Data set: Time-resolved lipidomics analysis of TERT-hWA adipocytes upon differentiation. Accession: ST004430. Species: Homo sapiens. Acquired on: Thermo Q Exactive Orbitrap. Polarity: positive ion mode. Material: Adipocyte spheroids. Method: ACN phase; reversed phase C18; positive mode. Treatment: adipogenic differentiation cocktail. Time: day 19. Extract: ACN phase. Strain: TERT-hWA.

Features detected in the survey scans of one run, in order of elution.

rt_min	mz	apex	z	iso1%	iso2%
25.72	268.155	4.4e4	-	-	-
25.72	283.973	4.2e4	-	-	-
25.76	355.173	5.7e4	-	-	-
25.80	462.147	8.5e4	-	-	-
25.80	261.131	5.9e4	-	-	-
25.80	344.186	5.3e4	-	-	-
25.80	601.472	5.2e4	-	-	-
25.80	309.284	4.9e4	-	-	-
25.80	312.363	4.5e4	-	-	-
25.80	391.311	4.2e4	-	-	-
25.85	284.332	6.3e4	-	-	-
25.85	267.232	5.8e4	-	-	-
25.85	301.988	5.7e4	-	-	-
25.85	964.787	5.3e4	-	-	-
25.85	295.943	4.9e4	-	-	-
25.89	334.332	5.8e4	-	-	-
25.89	290.278	4.3e4	-	-	-
25.89	336.238	4.3e4	-	-	-
25.94	305.172	5.3e4	-	-	-
25.98	286.165	4.7e4	-	-	-
25.98	341.267	4.6e4	-	-	-
26.02	439.872	5.9e4	-	-	-
26.02	362.228	4.8e4	-	-	-
26.02	329.211	4.6e4	-	-	-
26.07	272.222	6.0e4	-	-	-
26.07	326.255	5.7e4	-	-	-
26.07	328.249	5.3e4	-	-	-
26.11	556.944	5.4e4	-	-	-
26.11	646.460	5.0e4	-	-	-
26.11	307.152	4.9e4	-	-	-
26.11	323.182	4.6e4	-	-	-
26.16	339.179	5.4e4	-	-	-
26.16	429.320	5.3e4	-	-	-
26.16	906.826	4.8e4	-	-	-
26.16	594.603	4.3e4	-	-	-
26.25	588.553	6.7e4	-	-	-
26.25	257.212	4.2e4	-	-	-
26.29	277.178	7.7e4	-	-	-
26.29	638.657	4.9e4	-	-	-
26.29	560.424	4.3e4	-	-	-
26.29	276.262	4.1e4	-	-	-
26.33	372.136	4.7e4	-	-	-
26.42	670.838	6.4e4	-	-	-
26.42	351.178	6.3e4	-	-	-
26.42	628.194	5.9e4	-	-	-
26.42	346.032	5.3e4	-	-	-
26.47	680.867	6.1e4	-	-	-
26.47	305.172	5.3e4	-	-	-
26.51	310.201	8.0e4	-	-	-
26.51	353.230	5.1e4	-	-	-
26.51	336.239	4.9e4	-	-	-
26.55	478.928	5.5e4	-	-	-
26.60	422.290	9.0e4	-	-	-
26.60	601.472	5.3e4	-	-	-
26.60	311.295	4.8e4	-	-	-
26.69	289.178	6.1e4	-	-	-
26.69	297.206	4.8e4	-	-	-
26.73	524.396	5.1e4	-	-	-
26.73	606.788	4.9e4	-	-	-
26.78	285.206	5.3e4	-	-	-
26.82	251.201	1.3e5	-	-	-
26.82	291.194	5.0e4	-	-	-
26.82	307.152	4.6e4	-	-	-
26.82	300.254	4.6e4	-	-	-
26.86	261.243	1.4e5	-	-	-
26.91	267.158	1.4e5	-	-	-
26.91	562.521	8.8e4	-	-	-
26.91	462.147	8.2e4	-	-	-
26.91	665.461	7.5e4	-	-	-
26.91	276.145	6.9e4	-	-	-
26.91	267.232	6.8e4	-	-	-
26.91	585.450	6.6e4	-	-	-
26.91	280.176	5.6e4	-	-	-
26.91	384.348	5.4e4	-	-	-
26.91	322.296	5.2e4	-	-	-
26.91	307.189	5.1e4	-	-	-
26.95	274.165	1.4e5	-	-	-
26.95	257.100	7.9e4	-	-	-
26.95	276.217	7.4e4	-	-	-
26.95	369.226	4.3e4	-	-	-
27.00	300.202	1.4e5	-	-	-
27.00	310.223	7.1e4	-	-	-
27.00	832.242	6.4e4	1	83	-
27.00	272.259	5.6e4	-	-	-
27.00	586.453	4.8e4	-	-	-
27.00	263.082	4.2e4	-	-	-
27.04	293.210	7.6e4	-	-	-
27.04	304.212	5.9e4	-	-	-
27.04	279.194	5.4e4	-	-	-
27.04	267.269	5.2e4	-	-	-
27.08	309.228	1.2e5	-	-	-
27.08	427.847	8.8e4	-	-	-
27.08	493.445	7.0e4	-	-	-
27.08	298.246	6.9e4	-	-	-
27.08	288.217	6.8e4	-	-	-
27.08	476.419	6.6e4	-	-	-
27.08	594.602	6.4e4	-	-	-
27.08	273.139	6.3e4	-	-	-
27.13	411.173	1.2e5	-	-	-
27.13	251.164	1.2e5	-	-	-
27.13	464.294	7.1e4	-	-	-
27.13	601.472	6.4e4	-	-	-
27.13	311.295	5.4e4	-	-	-
27.17	304.176	1.2e5	-	-	-
27.17	256.176	9.4e4	-	-	-
27.22	279.180	7.5e4	-	-	-
27.22	291.872	6.6e4	-	-	-
27.22	391.258	6.5e4	-	-	-
27.22	290.953	5.7e4	-	-	-
27.22	292.176	5.5e4	-	-	-
27.22	281.100	4.6e4	-	-	-
27.26	337.163	7.8e4	-	-	-
27.26	400.885	6.1e4	-	-	-
27.26	405.264	5.6e4	-	-	-
27.30	764.575	1.7e5	1	60	-
27.30	314.196	1.4e5	-	-	-
27.30	335.222	1.4e5	-	-	-
27.30	332.207	1.3e5	-	-	-
27.30	317.305	1.0e5	-	-	-
27.30	377.269	7.5e4	-	-	-
27.30	341.094	7.2e4	-	-	-
27.30	316.212	6.5e4	-	-	-
27.30	309.284	6.3e4	-	-	-
27.30	498.401	6.0e4	-	-	-
27.30	323.182	5.4e4	-	-	-
27.30	336.238	5.4e4	-	-	-
27.30	360.238	5.1e4	-	-	-
27.35	475.416	1.8e5	-	-	-
27.35	253.142	1.2e5	-	-	-
27.35	316.175	8.6e4	-	-	-
27.35	388.859	7.0e4	-	-	-
27.35	381.341	6.8e4	-	-	-
27.35	460.307	6.0e4	-	-	-
27.35	253.121	5.7e4	-	-	-
27.35	290.277	5.7e4	-	-	-
27.35	278.160	5.0e4	-	-	-
27.39	386.919	7.6e4	-	-	-
27.39	353.194	5.7e4	-	-	-
27.39	268.199	5.4e4	-	-	-
27.39	364.175	5.2e4	-	-	-
27.44	356.280	1.5e5	-	-	-
27.44	374.327	7.8e4	-	-	-
27.44	456.230	6.0e4	-	-	-
27.44	408.332	5.6e4	-	-	-
27.44	638.657	5.6e4	-	-	-
27.44	400.249	5.2e4	-	-	-
27.48	407.280	7.3e4	-	-	-
27.48	290.196	6.8e4	-	-	-
27.48	371.102	5.5e4	-	-	-
27.48	346.032	5.2e4	-	-	-
27.48	560.424	4.8e4	-	-	-
27.48	419.352	4.5e4	-	-	-
27.53	269.175	1.2e5	-	-	-
27.53	326.269	9.5e4	-	-	-
27.53	306.191	8.2e4	-	-	-
27.53	258.207	5.9e4	-	-	-
27.53	405.849	4.5e4	-	-	-
27.53	338.342	4.5e4	-	-	-
27.57	324.275	1.8e5	-	-	-
27.57	319.225	1.7e5	-	-	-
27.57	433.332	1.3e5	-	-	-
27.57	302.197	1.1e5	-	-	-
27.57	283.190	8.8e4	-	-	-
27.57	286.202	7.5e4	-	-	-
27.57	563.371	7.1e4	-	-	-
27.57	399.250	7.1e4	-	-	-
27.57	305.246	6.6e4	-	-	-
27.57	367.210	6.0e4	-	-	-
27.57	274.172	5.4e4	-	-	-
27.57	276.262	5.1e4	-	-	-
27.57	360.201	4.8e4	-	-	-
27.61	450.358	1.4e5	-	-	-
27.61	400.234	1.0e5	-	-	-
27.61	347.890	8.3e4	-	-	-
27.61	538.164	7.6e4	-	-	-
27.61	613.184	7.0e4	-	-	-
27.61	365.346	5.2e4	-	-	-
27.61	498.401	4.9e4	-	-	-
27.66	398.888	1.8e5	-	-	-
27.66	257.190	1.4e5	-	-	-
27.66	389.347	7.5e4	-	-	-
27.66	252.051	7.1e4	-	-	-
27.66	326.254	6.6e4	-	-	-
27.66	307.152	5.6e4	-	-	-
27.66	328.248	5.4e4	-	-	-
27.66	257.211	5.2e4	-	-	-
27.70	386.152	1.3e5	-	-	-
27.70	289.932	1.3e5	-	-	-
27.70	262.165	1.2e5	-	-	-
27.70	302.159	4.8e4	-	-	-
27.75	562.367	1.9e5	-	-	-
27.75	315.253	1.5e5	-	-	-
27.75	420.260	7.5e4	-	-	-
27.75	322.869	6.5e4	-	-	-
27.75	267.269	4.9e4	-	-	-
27.75	659.514	4.9e4	-	-	-
27.79	409.373	8.9e4	-	-	-
27.79	379.253	7.6e4	-	-	-
27.79	339.178	5.8e4	-	-	-
27.79	334.837	5.1e4	-	-	-
